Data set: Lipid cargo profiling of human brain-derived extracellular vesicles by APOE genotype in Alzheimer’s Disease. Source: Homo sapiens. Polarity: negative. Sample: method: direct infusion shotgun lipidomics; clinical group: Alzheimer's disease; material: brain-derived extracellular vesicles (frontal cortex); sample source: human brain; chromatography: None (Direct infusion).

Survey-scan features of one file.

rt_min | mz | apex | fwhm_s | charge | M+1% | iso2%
1.99 | 823.566 | 6.5e4 | 5 | - | - | -
1.99 | 859.629 | 6.2e4 | 6 | - | - | -
1.99 | 788.584 | 6.1e4 | 6 | - | - | -
1.99 | 776.945 | 5.8e4 | 2 | - | - | -
1.99 | 565.334 | 5.2e4 | 7 | - | - | -
2.00 | 784.511 | 9.3e4 | 12 | - | - | -
2.00 | 726.947 | 8.9e4 | 3 | - | - | -
2.00 | 847.628 | 6.7e4 | 5 | - | - | -
2.00 | 597.361 | 6.0e4 | 5 | - | - | -
2.01 | 594.380 | 7.6e4 | 13 | - | - | -
2.01 | 920.926 | 5.8e4 | 4 | - | - | -
2.02 | 699.981 | 7.2e4 | 7 | - | - | -
2.02 | 772.523 | 6.8e4 | 8 | - | - | -
2.02 | 832.609 | 6.7e4 | 7 | - | - | -
2.03 | 751.529 | 9.0e4 | 12 | - | - | -
2.03 | 860.538 | 8.6e4 | 18 | - | - | -
2.03 | 846.623 | 8.5e4 | 8 | - | - | -
2.03 | 838.597 | 7.9e4 | 7 | - | - | -
2.03 | 793.560 | 7.5e4 | 9 | - | - | -
2.03 | 745.523 | 7.5e4 | 9 | - | - | -
2.03 | 810.494 | 7.0e4 | 4 | - | - | -
2.03 | 659.539 | 6.9e4 | 12 | - | - | -
2.03 | 898.545 | 6.3e4 | 7 | - | - | -
2.03 | 934.944 | 6.3e4 | 5 | - | - | -
2.03 | 804.956 | 5.7e4 | 8 | - | - | -
2.04 | 854.556 | 8.5e4 | 4 | - | - | -
2.04 | 868.535 | 8.0e4 | 13 | - | - | -
2.04 | 743.488 | 7.4e4 | 18 | - | - | -
2.04 | 580.363 | 5.9e4 | 5 | - | - | -
2.05 | 739.005 | 9.0e4 | 30 | - | - | -
2.06 | 726.947 | 5.0e4 | 3 | - | - | -
2.07 | 908.927 | 7.2e4 | 10 | - | - | -
2.07 | 736.406 | 5.2e4 | 3 | - | - | -
2.08 | 794.568 | 8.7e4 | 10 | - | - | -
2.08 | 699.480 | 8.2e4 | 21 | - | - | -
2.08 | 583.288 | 7.5e4 | 22 | - | - | -
2.08 | 838.525 | 7.4e4 | 19 | - | - | -
2.08 | 740.539 | 7.4e4 | 8 | - | - | -
2.08 | 638.369 | 7.2e4 | 11 | - | - | -
2.08 | 918.544 | 6.8e4 | 5 | - | - | -
2.08 | 821.858 | 6.3e4 | 5 | - | - | -
2.08 | 720.941 | 6.0e4 | 8 | - | - | -
2.08 | 727.530 | 6.0e4 | 4 | - | - | -
2.11 | 868.609 | 7.5e4 | 15 | - | - | -
2.11 | 936.844 | 7.0e4 | 9 | - | - | -
2.11 | 787.856 | 6.5e4 | 2 | - | - | -
2.14 | 902.548 | 8.4e4 | 22 | - | - | -
2.14 | 850.667 | 7.4e4 | 6 | - | - | -
2.14 | 851.529 | 7.3e4 | 27 | - | - | -
2.15 | 763.511 | 8.9e4 | 16 | - | - | -
2.15 | 890.688 | 7.8e4 | 13 | - | - | -
2.15 | 822.635 | 7.0e4 | 8 | - | - | -
2.15 | 660.555 | 8.6e4 | 8 | - | - | -
2.15 | 853.510 | 8.3e4 | 17 | - | - | -
2.15 | 659.539 | 8.0e4 | 2 | - | - | -
2.15 | 856.499 | 7.6e4 | 20 | - | - | -
2.15 | 711.981 | 7.2e4 | 13 | - | - | -
2.15 | 939.838 | 6.9e4 | 4 | - | - | -
2.15 | 696.374 | 6.6e4 | 5 | - | - | -
2.15 | 845.538 | 6.6e4 | 4 | - | - | -
2.15 | 781.573 | 6.5e4 | 4 | - | - | -
2.15 | 823.566 | 6.4e4 | 9 | - | - | -
2.15 | 779.521 | 6.1e4 | 6 | - | - | -
2.15 | 811.570 | 5.9e4 | 4 | - | - | -
2.15 | 737.511 | 5.4e4 | 4 | - | - | -
2.16 | 773.555 | 8.8e4 | 3 | - | - | -
2.16 | 828.577 | 7.3e4 | 17 | - | - | -
2.16 | 830.519 | 7.3e4 | 6 | - | - | -
2.16 | 805.522 | 7.0e4 | 6 | - | - | -
2.16 | 925.928 | 6.8e4 | 4 | - | - | -
2.16 | 776.438 | 6.3e4 | 13 | - | - | -
2.16 | 652.384 | 5.5e4 | 6 | - | - | -
2.16 | 872.531 | 5.3e4 | 5 | - | - | -
2.17 | 650.369 | 7.5e4 | 17 | - | - | -
2.17 | 727.529 | 6.2e4 | 8 | - | - | -
2.18 | 552.274 | 5.8e4 | 7 | - | - | -
2.21 | 881.502 | 6.1e4 | 4 | - | - | -
2.22 | 769.573 | 6.2e4 | 5 | - | - | -
2.22 | 654.364 | 5.5e4 | 7 | - | - | -
2.23 | 720.861 | 8.4e4 | 27 | - | - | -
2.23 | 828.539 | 8.1e4 | 4 | - | - | -
2.23 | 737.997 | 7.6e4 | 7 | - | - | -
2.23 | 619.290 | 6.4e4 | 5 | - | - | -
2.24 | 798.565 | 8.6e4 | 18 | - | - | -
2.24 | 804.956 | 6.8e4 | 6 | - | - | -
2.24 | 890.687 | 6.6e4 | 5 | - | - | -
2.24 | 756.556 | 6.0e4 | 7 | - | - | -
2.24 | 768.958 | 5.9e4 | 3 | - | - | -
2.25 | 634.337 | 9.2e4 | 47 | - | - | -
2.25 | 601.324 | 9.2e4 | 4 | - | - | -
2.25 | 793.559 | 7.9e4 | 8 | - | - | -
2.25 | 699.981 | 7.5e4 | 16 | - | - | -
2.25 | 559.288 | 7.2e4 | 4 | - | - | -
2.25 | 886.510 | 6.4e4 | 7 | - | - | -
2.25 | 661.548 | 6.4e4 | 5 | - | - | -
2.25 | 602.177 | 6.2e4 | 7 | - | - | -
2.26 | 841.537 | 9.3e4 | 9 | - | - | -
2.26 | 914.506 | 8.6e4 | 11 | - | - | -
2.26 | 743.488 | 8.3e4 | 4 | - | - | -
2.26 | 900.527 | 8.3e4 | 20 | - | - | -
2.26 | 835.648 | 8.1e4 | 23 | - | - | -
2.26 | 931.639 | 8.0e4 | 20 | - | - | -
2.26 | 856.537 | 7.9e4 | 9 | - | - | -
2.26 | 570.466 | 7.7e4 | 2 | - | - | -
2.26 | 631.509 | 7.5e4 | 13 | - | - | -
2.26 | 740.539 | 7.4e4 | 7 | - | - | -
2.26 | 880.612 | 7.3e4 | 11 | - | - | -
2.26 | 627.561 | 7.3e4 | 3 | - | - | -
2.26 | 876.589 | 7.0e4 | 8 | - | - | -
2.26 | 769.519 | 6.9e4 | 7 | - | - | -
2.26 | 736.406 | 6.8e4 | 6 | - | - | -
2.26 | 772.522 | 6.8e4 | 3 | - | - | -
2.26 | 583.288 | 6.6e4 | 11 | - | - | -
2.27 | 643.449 | 8.6e4 | 6 | - | - | -
2.27 | 653.493 | 8.1e4 | 7 | - | - | -
2.30 | 763.511 | 6.7e4 | 6 | - | - | -
2.31 | 808.932 | 9.3e4 | 5 | - | - | -
2.31 | 709.442 | 6.1e4 | 5 | - | - | -
2.31 | 830.519 | 5.7e4 | 5 | - | - | -
2.31 | 552.274 | 5.5e4 | 4 | - | - | -
2.32 | 818.549 | 5.9e4 | 3 | - | - | -
2.32 | 580.363 | 5.6e4 | 3 | - | - | -
2.32 | 588.957 | 5.2e4 | 4 | - | - | -
2.33 | 870.515 | 8.8e4 | 6 | - | - | -
2.33 | 954.844 | 6.5e4 | 7 | - | - | -
2.33 | 949.568 | 6.4e4 | 4 | - | - | -
2.35 | 916.523 | 6.2e4 | 4 | - | - | -
2.37 | 868.536 | 7.3e4 | 6 | - | - | -
2.38 | 700.486 | 9.2e4 | 17 | - | - | -
2.38 | 973.786 | 8.2e4 | 21 | - | - | -
2.38 | 620.358 | 7.5e4 | 7 | - | - | -
2.38 | 899.512 | 7.4e4 | 6 | - | - | -
2.39 | 752.502 | 7.9e4 | 16 | - | - | -
2.39 | 856.499 | 7.5e4 | 4 | - | - | -
2.39 | 584.952 | 6.6e4 | 4 | - | - | -
2.40 | 660.555 | 9.1e4 | 8 | - | - | -
2.40 | 603.477 | 8.9e4 | 13 | - | - | -
2.40 | 853.848 | 8.6e4 | 13 | - | - | -
2.40 | 843.633 | 8.5e4 | 17 | - | - | -
2.40 | 818.629 | 8.1e4 | 10 | - | - | -
2.40 | 693.446 | 8.1e4 | 9 | - | - | -
2.40 | 850.667 | 8.1e4 | 8 | - | - | -
2.40 | 661.548 | 7.6e4 | 4 | - | - | -
2.40 | 896.494 | 5.9e4 | 12 | - | - | -
2.41 | 878.669 | 8.9e4 | 8 | - | - | -
2.41 | 701.495 | 8.8e4 | 4 | - | - | -
2.41 | 608.953 | 8.6e4 | 11 | - | - | -
2.41 | 851.529 | 7.2e4 | 10 | - | - | -
2.41 | 941.924 | 7.2e4 | 7 | - | - | -
2.41 | 781.538 | 6.2e4 | 7 | - | - | -
2.41 | 740.525 | 6.1e4 | 3 | - | - | -
2.42 | 587.319 | 8.5e4 | 143 | - | - | -
2.42 | 868.953 | 8.4e4 | 17 | - | - | -
2.42 | 694.476 | 8.1e4 | 10 | - | - | -
2.42 | 790.940 | 8.0e4 | 3 | - | - | -
2.42 | 891.931 | 7.8e4 | 5 | - | - | -
2.42 | 668.379 | 7.8e4 | 5 | - | - | -
2.42 | 742.334 | 6.6e4 | 9 | - | - | -
2.42 | 902.547 | 6.2e4 | 4 | - | - | -
2.42 | 867.522 | 6.2e4 | 6 | - | - | -
2.42 | 763.512 | 5.8e4 | 3 | - | - | -
2.42 | 658.951 | 8.3e4 | 7 | - | - | -
2.44 | 641.949 | 7.0e4 | 19 | - | - | -
2.45 | 757.504 | 9.3e4 | 30 | - | - | -
2.45 | 627.533 | 9.0e4 | 17 | - | - | -
2.45 | 627.477 | 8.8e4 | 17 | - | - | -
2.45 | 879.671 | 7.6e4 | 3 | - | - | -
2.45 | 835.648 | 6.6e4 | 13 | - | - | -
2.45 | 709.441 | 6.2e4 | 4 | - | - | -
2.45 | 620.946 | 6.2e4 | 14 | - | - | -
2.46 | 741.944 | 9.4e4 | 7 | - | - | -
2.46 | 793.560 | 7.3e4 | 4 | - | - | -
2.46 | 881.501 | 6.9e4 | 5 | - | - | -
2.46 | 653.493 | 6.8e4 | 6 | - | - | -
2.46 | 916.521 | 6.4e4 | 5 | - | - | -
2.47 | 560.455 | 8.2e4 | 7 | - | - | -
2.48 | 784.513 | 9.1e4 | 9 | - | - | -
2.48 | 754.577 | 6.7e4 | 8 | - | - | -
2.48 | 751.530 | 6.6e4 | 10 | - | - | -
2.48 | 936.844 | 5.7e4 | 6 | - | - | -
2.49 | 590.953 | 9.1e4 | 17 | - | - | -
2.49 | 845.539 | 7.7e4 | 14 | - | - | -
2.49 | 772.522 | 7.2e4 | 10 | - | - | -
2.49 | 743.488 | 6.8e4 | 7 | - | - | -
2.49 | 650.368 | 6.5e4 | 4 | - | - | -
2.50 | 793.440 | 8.4e4 | 4 | - | - | -
2.50 | 593.452 | 8.3e4 | 7 | - | - | -
2.50 | 699.480 | 7.6e4 | 15 | - | - | -
2.51 | 558.315 | 8.2e4 | 8 | - | - | -
2.51 | 854.522 | 6.6e4 | 10 | - | - | -
2.51 | 668.379 | 6.3e4 | 4 | - | - | -
2.51 | 723.982 | 6.3e4 | 7 | - | - | -
2.51 | 768.959 | 6.0e4 | 5 | - | - | -
2.51 | 790.940 | 5.9e4 | 4 | - | - | -
2.52 | 696.374 | 6.7e4 | 4 | - | - | -
2.53 | 781.538 | 6.4e4 | 7 | - | - | -
2.53 | 654.364 | 5.5e4 | 6 | - | - | -
2.54 | 622.373 | 9.1e4 | 7 | - | - | -
2.54 | 608.321 | 7.3e4 | 16 | - | - | -
2.54 | 704.946 | 7.2e4 | 13 | - | - | -
2.54 | 736.406 | 6.8e4 | 13 | - | - | -
2.54 | 594.380 | 6.7e4 | 9 | - | - | -
2.54 | 851.565 | 5.9e4 | 4 | - | - | -
2.54 | 769.573 | 5.9e4 | 7 | - | - | -
2.54 | 740.538 | 5.8e4 | 3 | - | - | -
2.56 | 752.560 | 6.6e4 | 13 | - | - | -
2.56 | 769.519 | 6.5e4 | 3 | - | - | -
2.56 | 909.643 | 6.4e4 | 7 | - | - | -
2.56 | 728.526 | 6.3e4 | 15 | - | - | -
2.56 | 876.938 | 5.9e4 | 4 | - | - | -
2.57 | 722.513 | 8.4e4 | 10 | - | - | -
2.61 | 859.936 | 8.6e4 | 5 | - | - | -
2.61 | 790.941 | 6.8e4 | 2 | - | - | -
2.61 | 617.948 | 6.8e4 | 3 | - | - | -
2.61 | 575.948 | 6.7e4 | 2 | - | - | -
2.61 | 680.959 | 5.5e4 | 3 | - | - | -
2.61 | 699.982 | 5.4e4 | 3 | - | - | -
2.61 | 768.959 | 5.2e4 | 4 | - | - | -
2.61 | 574.958 | 5.0e4 | 3 | - | - | -
2.61 | 653.493 | 4.8e4 | 7 | - | - | -
2.62 | 593.453 | 5.5e4 | 4 | - | - | -
2.66 | 700.488 | 5.2e4 | 3 | - | - | -
2.67 | 619.919 | 8.8e4 | 22 | - | - | -
2.67 | 729.565 | 7.8e4 | 10 | - | - | -
2.67 | 743.488 | 6.1e4 | 9 | - | - | -
2.67 | 739.005 | 5.8e4 | 8 | - | - | -
2.67 | 709.443 | 5.7e4 | 4 | - | - | -
2.67 | 819.521 | 5.5e4 | 4 | - | - | -
2.67 | 856.537 | 5.1e4 | 6 | - | - | -
2.67 | 552.274 | 4.9e4 | 9 | - | - | -
2.68 | 912.570 | 4.5e4 | 5 | - | - | -
2.68 | 661.548 | 4.1e4 | 4 | - | - | -
2.68 | 850.667 | 3.3e4 | 5 | - | - | -
2.69 | 850.637 | 8.6e4 | 3 | - | - | -
2.69 | 795.520 | 6.9e4 | 8 | - | - | -
2.69 | 856.500 | 6.0e4 | 5 | - | - | -
2.69 | 655.564 | 5.9e4 | 4 | - | - | -
2.69 | 682.576 | 4.2e4 | 5 | - | - | -
2.69 | 835.647 | 4.1e4 | 4 | - | - | -
2.70 | 641.351 | 9.2e4 | 9 | - | - | -
2.70 | 763.571 | 8.5e4 | 9 | - | - | -
2.70 | 854.522 | 7.6e4 | 8 | - | - | -
2.70 | 860.595 | 6.4e4 | 9 | - | - | -
2.70 | 608.321 | 6.3e4 | 9 | - | - | -
2.70 | 787.857 | 6.3e4 | 4 | - | - | -
2.70 | 754.577 | 5.9e4 | 10 | - | - | -
2.70 | 818.550 | 5.6e4 | 3 | - | - | -
2.70 | 890.687 | 5.5e4 | 4 | - | - | -
2.70 | 818.490 | 4.8e4 | 5 | - | - | -
2.70 | 770.938 | 5.9e4 | 4 | - | - | -
2.70 | 686.605 | 5.7e4 | 12 | - | - | -
2.70 | 768.958 | 5.4e4 | 4 | - | - | -
2.70 | 886.924 | 5.1e4 | 4 | - | - | -
2.71 | 931.639 | 4.5e4 | 5 | - | - | -
2.73 | 711.627 | 4.5e4 | 4 | - | - | -
2.73 | 824.938 | 3.9e4 | 6 | - | - | -
2.74 | 810.567 | 9.2e4 | 7 | - | - | -
2.74 | 790.941 | 8.3e4 | 10 | - | - | -
2.74 | 711.480 | 8.2e4 | 4 | - | - | -
2.74 | 769.505 | 8.1e4 | 10 | - | - | -
2.74 | 941.926 | 7.6e4 | 9 | - | - | -
2.74 | 736.407 | 7.2e4 | 10 | - | - | -
2.74 | 904.951 | 6.1e4 | 5 | - | - | -
2.74 | 703.522 | 6.0e4 | 9 | - | - | -
2.74 | 794.568 | 5.7e4 | 2 | - | - | -
2.74 | 788.584 | 5.5e4 | 3 | - | - | -
2.74 | 594.380 | 5.2e4 | 4 | - | - | -
2.74 | 826.559 | 5.2e4 | 12 | - | - | -
2.74 | 902.548 | 5.1e4 | 5 | - | - | -
2.76 | 587.319 | 7.5e4 | 10 | - | - | -
2.76 | 594.342 | 6.7e4 | 6 | - | - | -
2.76 | 843.633 | 6.6e4 | 7 | - | - | -
2.76 | 991.919 | 6.5e4 | 5 | - | - | -
2.76 | 650.369 | 6.4e4 | 6 | - | - | -
2.76 | 622.373 | 5.6e4 | 6 | - | - | -
2.76 | 557.322 | 5.4e4 | 12 | - | - | -
2.76 | 937.944 | 4.6e4 | 8 | - | - | -
2.77 | 723.480 | 7.7e4 | 5 | 2 | 76 | -
2.78 | 641.950 | 8.9e4 | 6 | - | - | -
2.78 | 876.433 | 7.3e4 | 3 | - | - | -
2.78 | 819.521 | 7.2e4 | 3 | - | - | -
2.78 | 591.953 | 6.7e4 | 6 | - | - | -
2.78 | 851.530 | 6.6e4 | 6 | - | - | -
2.78 | 787.857 | 6.5e4 | 18 | - | - | -
2.78 | 701.998 | 6.2e4 | 5 | - | - | -
2.78 | 627.455 | 6.2e4 | 2 | - | - | -
2.78 | 668.379 | 6.2e4 | 6 | - | - | -
2.78 | 760.444 | 6.2e4 | 5 | - | - | -
2.78 | 699.982 | 5.8e4 | 2 | - | - | -
2.78 | 717.943 | 5.2e4 | 2 | - | - | -
2.78 | 916.622 | 5.1e4 | 3 | - | - | -
2.78 | 909.932 | 4.9e4 | 4 | - | - | -
2.79 | 891.929 | 4.9e4 | 6 | - | - | -
2.79 | 811.570 | 4.1e4 | 4 | - | - | -
2.79 | 851.565 | 3.8e4 | 13 | - | - | -
2.82 | 728.526 | 3.9e4 | 4 | - | - | -
2.82 | 708.948 | 3.3e4 | 11 | - | - | -
2.84 | 880.611 | 2.4e4 | 3 | - | - | -
2.85 | 763.527 | 6.1e4 | 12 | - | - | -
2.85 | 904.951 | 4.0e4 | 6 | - | - | -
2.85 | 743.488 | 3.6e4 | 9 | - | - | -
2.85 | 557.321 | 3.6e4 | 3 | - | - | -
2.85 | 781.538 | 3.3e4 | 6 | - | - | -
2.85 | 773.554 | 2.8e4 | 5 | - | - | -
2.86 | 684.946 | 3.3e4 | 4 | - | - | -
2.86 | 902.937 | 2.9e4 | 6 | - | - | -
2.86 | 842.549 | 2.9e4 | 7 | - | - | -
2.88 | 798.566 | 4.7e4 | 5 | - | - | -
2.92 | 804.541 | 8.1e4 | 3 | - | - | -
2.92 | 575.948 | 8.0e4 | 20 | - | - | -
2.92 | 812.509 | 7.4e4 | 16 | - | - | -
2.92 | 863.615 | 7.1e4 | 6 | - | - | -
2.92 | 608.321 | 6.4e4 | 6 | - | - | -
2.92 | 795.520 | 6.3e4 | 10 | - | - | -
2.92 | 845.538 | 5.6e4 | 8 | - | - | -
2.92 | 667.946 | 5.6e4 | 4 | - | - | -
2.92 | 592.363 | 5.6e4 | 9 | - | - | -
2.92 | 574.958 | 5.2e4 | 12 | - | - | -
2.92 | 567.951 | 5.2e4 | 8 | - | - | -
2.92 | 714.302 | 5.2e4 | 20 | - | - | -
2.92 | 581.435 | 4.9e4 | 4 | - | - | -
2.92 | 729.565 | 4.8e4 | 2 | - | - | -
2.92 | 890.934 | 4.7e4 | 15 | - | - | -
2.92 | 577.456 | 4.6e4 | 15 | - | - | -
2.92 | 694.476 | 4.6e4 | 8 | - | - | -
2.93 | 701.496 | 5.0e4 | 4 | - | - | -
2.93 | 856.932 | 2.5e4 | 5 | - | - | -
2.94 | 794.568 | 4.3e4 | 6 | - | - | -
2.97 | 640.950 | 3.5e4 | 4 | - | - | -
2.97 | 793.559 | 4.1e4 | 4 | - | - | -
2.97 | 756.520 | 3.9e4 | 3 | - | - | -
2.97 | 769.518 | 2.8e4 | 4 | - | - | -
2.98 | 823.566 | 3.0e4 | 3 | - | - | -
2.98 | 756.937 | 2.8e4 | 4 | - | - | -
2.98 | 559.288 | 2.8e4 | 3 | - | - | -
2.99 | 617.948 | 4.3e4 | 3 | - | - | -
3.00 | 918.670 | 8.5e4 | 6 | - | - | -
3.00 | 581.435 | 2.9e4 | 3 | - | - | -
3.01 | 726.441 | 3.8e4 | 7 | - | - | -
3.01 | 570.949 | 2.7e4 | 5 | - | - | -
3.02 | 676.444 | 2.9e4 | 4 | - | - | -
3.04 | 921.932 | 2.9e4 | 4 | - | - | -
3.05 | 836.621 | 6.2e4 | 12 | - | - | -
3.05 | 904.951 | 4.8e4 | 12 | - | - | -
3.05 | 726.482 | 4.5e4 | 10 | - | - | -
3.05 | 769.504 | 4.4e4 | 10 | - | - | -
3.05 | 631.509 | 4.3e4 | 9 | - | - | -
3.05 | 614.529 | 4.2e4 | 16 | - | - | -
3.05 | 661.548 | 4.2e4 | 8 | - | - | -
3.05 | 919.676 | 4.0e4 | 9 | - | - | -
3.06 | 798.531 | 5.5e4 | 11 | - | - | -
3.06 | 752.558 | 5.5e4 | 8 | - | - | -
3.06 | 722.514 | 5.1e4 | 18 | - | - | -
3.06 | 926.429 | 5.1e4 | 3 | - | - | -
3.06 | 603.477 | 5.0e4 | 18 | - | - | -
3.06 | 854.502 | 4.6e4 | 7 | - | - | -
3.06 | 830.630 | 3.6e4 | 5 | - | - | -
3.07 | 762.507 | 8.8e4 | 6 | - | - | -
3.07 | 780.570 | 7.7e4 | 12 | - | - | -
3.07 | 742.498 | 6.0e4 | 20 | - | - | -
3.07 | 755.543 | 5.9e4 | 4 | - | - | -
3.07 | 850.667 | 5.5e4 | 5 | - | - | -
3.07 | 880.611 | 5.4e4 | 4 | - | - | -
3.07 | 754.577 | 5.0e4 | 16 | - | - | -
3.07 | 727.493 | 4.9e4 | 5 | - | - | -
3.07 | 924.930 | 4.8e4 | 5 | - | - | -
3.07 | 780.952 | 4.7e4 | 2 | - | - | -
3.07 | 818.630 | 4.6e4 | 12 | - | - | -
3.07 | 878.669 | 4.3e4 | 9 | - | - | -
3.07 | 890.687 | 4.2e4 | 8 | - | - | -
3.07 | 952.934 | 4.2e4 | 4 | - | - | -
3.08 | 818.549 | 5.1e4 | 17 | - | - | -
3.08 | 893.433 | 4.4e4 | 5 | - | - | -
3.08 | 751.530 | 4.3e4 | 6 | - | - | -
3.09 | 671.596 | 3.7e4 | 7 | - | - | -
3.10 | 686.605 | 6.4e4 | 16 | - | - | -
3.10 | 822.634 | 3.9e4 | 5 | - | - | -
3.11 | 861.663 | 8.5e4 | 14 | - | - | -
3.11 | 943.806 | 7.5e4 | 7 | - | - | -
3.11 | 841.936 | 7.0e4 | 8 | - | - | -
3.11 | 763.527 | 6.2e4 | 5 | - | - | -
3.11 | 853.510 | 6.2e4 | 10 | - | - | -
3.11 | 808.528 | 5.7e4 | 16 | - | - | -
3.11 | 973.786 | 5.6e4 | 7 | - | - | -
3.11 | 860.675 | 5.4e4 | 32 | - | - | -
3.11 | 570.466 | 5.2e4 | 8 | - | - | -
3.11 | 655.564 | 5.1e4 | 11 | - | - | -
3.11 | 698.605 | 4.7e4 | 8 | - | - | -
3.11 | 788.944 | 4.5e4 | 6 | - | - | -
3.11 | 711.480 | 4.4e4 | 5 | - | - | -
3.11 | 842.549 | 4.4e4 | 5 | - | - | -
3.11 | 703.521 | 3.8e4 | 4 | - | - | -
3.11 | 799.567 | 3.7e4 | 5 | - | - | -
3.11 | 711.627 | 6.2e4 | 13 | - | - | -
3.11 | 769.572 | 6.0e4 | 4 | - | - | -
3.11 | 743.488 | 4.8e4 | 5 | - | - | -
3.11 | 630.552 | 4.5e4 | 4 | - | - | -
3.11 | 781.538 | 4.3e4 | 8 | - | - | -
3.16 | 901.548 | 4.5e4 | 4 | - | - | -
3.19 | 606.890 | 3.4e4 | 6 | - | - | -
